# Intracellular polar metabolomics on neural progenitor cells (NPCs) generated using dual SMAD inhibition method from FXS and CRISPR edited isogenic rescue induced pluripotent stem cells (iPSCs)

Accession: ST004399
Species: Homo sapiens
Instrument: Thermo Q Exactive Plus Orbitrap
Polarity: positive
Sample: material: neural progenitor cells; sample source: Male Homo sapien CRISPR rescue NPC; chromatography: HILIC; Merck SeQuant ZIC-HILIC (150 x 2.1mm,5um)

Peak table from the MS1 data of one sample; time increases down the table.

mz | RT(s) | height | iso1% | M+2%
270.217 | 365 | 7.3e4 | - | -
253.118 | 365 | 7.3e4 | - | -
217.097 | 365 | 7.0e4 | - | -
114.078 | 365 | 6.9e4 | - | -
138.055 | 366 | 3.1e5 | - | -
230.102 | 366 | 1.4e5 | - | -
233.092 | 366 | 1.0e5 | - | -
112.112 | 366 | 9.4e4 | - | -
152.082 | 366 | 9.2e4 | - | -
238.118 | 366 | 8.3e4 | - | -
198.112 | 366 | 7.4e4 | - | -
264.191 | 366 | 7.3e4 | - | -
168.077 | 366 | 6.0e4 | - | -
142.097 | 368 | 2.3e5 | - | -
98.097 | 368 | 1.9e5 | - | -
157.061 | 368 | 1.4e5 | - | -
136.067 | 368 | 1.4e5 | - | -
220.108 | 368 | 9.2e4 | - | -
115.050 | 368 | 6.8e4 | - | -
103.123 | 368 | 6.7e4 | - | -
177.138 | 368 | 6.4e4 | - | -
237.123 | 369 | 9.7e4 | - | -
112.095 | 369 | 6.6e4 | - | -
136.056 | 371 | 9.5e4 | - | -
203.081 | 371 | 9.2e4 | - | -
114.128 | 371 | 8.6e4 | - | -
133.134 | 371 | 6.4e4 | - | -
282.119 | 372 | 6.4e5 | 13 | -
193.118 | 372 | 2.7e5 | - | -
91.055 | 372 | 2.1e5 | - | -
164.082 | 372 | 7.0e4 | - | -
187.108 | 374 | 4.7e5 | - | -
150.077 | 374 | 3.3e5 | - | -
241.118 | 374 | 1.2e5 | - | -
275.090 | 374 | 8.8e4 | - | -
147.055 | 374 | 7.8e4 | - | -
207.076 | 374 | 7.7e4 | - | -
147.149 | 374 | 6.4e4 | - | -
270.097 | 374 | 4.9e4 | - | -
152.057 | 375 | 2.2e5 | - | -
222.112 | 375 | 1.6e5 | - | -
428.275 | 375 | 1.2e5 | - | -
284.196 | 375 | 9.8e4 | - | -
170.065 | 375 | 9.5e4 | - | -
174.076 | 375 | 8.8e4 | - | -
106.100 | 375 | 7.2e4 | - | -
381.079 | 375 | 6.0e4 | - | -
145.069 | 375 | 5.8e4 | - | -
128.954 | 377 | 1.7e5 | - | -
206.092 | 377 | 7.4e4 | - | -
166.046 | 377 | 7.0e4 | - | -
135.055 | 377 | 5.7e4 | - | -
210.196 | 378 | 2.4e5 | - | -
118.082 | 378 | 2.2e5 | - | -
163.108 | 378 | 1.4e5 | - | -
136.056 | 378 | 1.4e5 | - | -
251.102 | 378 | 1.1e5 | - | -
219.113 | 378 | 9.2e4 | - | -
214.126 | 378 | 7.9e4 | - | -
88.095 | 378 | 7.7e4 | - | -
89.071 | 378 | 7.5e4 | - | -
192.102 | 378 | 7.4e4 | - | -
176.070 | 378 | 6.6e4 | - | -
202.155 | 378 | 4.9e4 | - | -
221.092 | 379 | 1.4e5 | - | -
105.074 | 379 | 9.2e4 | - | -
154.072 | 379 | 6.5e4 | - | -
228.087 | 379 | 5.8e4 | - | -
157.170 | 379 | 5.2e4 | - | -
167.093 | 381 | 1.8e5 | - | -
195.106 | 381 | 1.8e5 | - | -
203.139 | 381 | 1.5e5 | - | -
163.098 | 381 | 1.1e5 | - | -
137.107 | 381 | 1.1e5 | - | -
222.076 | 381 | 1.0e5 | - | -
82.066 | 381 | 8.5e4 | - | -
116.144 | 381 | 7.6e4 | - | -
248.233 | 381 | 7.5e4 | - | -
236.103 | 381 | 5.4e4 | - | -
114.103 | 382 | 3.9e5 | - | -
198.124 | 382 | 1.8e5 | - | -
138.066 | 382 | 1.7e5 | - | -
119.118 | 382 | 1.3e5 | - | -
195.076 | 382 | 7.9e4 | - | -
165.066 | 382 | 7.5e4 | - | -
160.181 | 382 | 7.3e4 | - | -
149.107 | 382 | 6.6e4 | - | -
89.108 | 384 | 2.9e5 | - | -
170.092 | 384 | 1.1e5 | - | -
118.092 | 384 | 1.1e5 | - | -
152.082 | 384 | 1.1e5 | - | -
166.072 | 385 | 5.1e5 | - | -
182.165 | 385 | 1.1e5 | - | -
188.054 | 385 | 1.1e5 | - | -
183.160 | 385 | 7.0e4 | - | -
81.045 | 387 | 4.0e5 | - | -
84.081 | 387 | 2.6e5 | - | -
168.113 | 387 | 1.7e5 | - | -
222.108 | 387 | 1.5e5 | - | -
221.074 | 387 | 1.2e5 | - | -
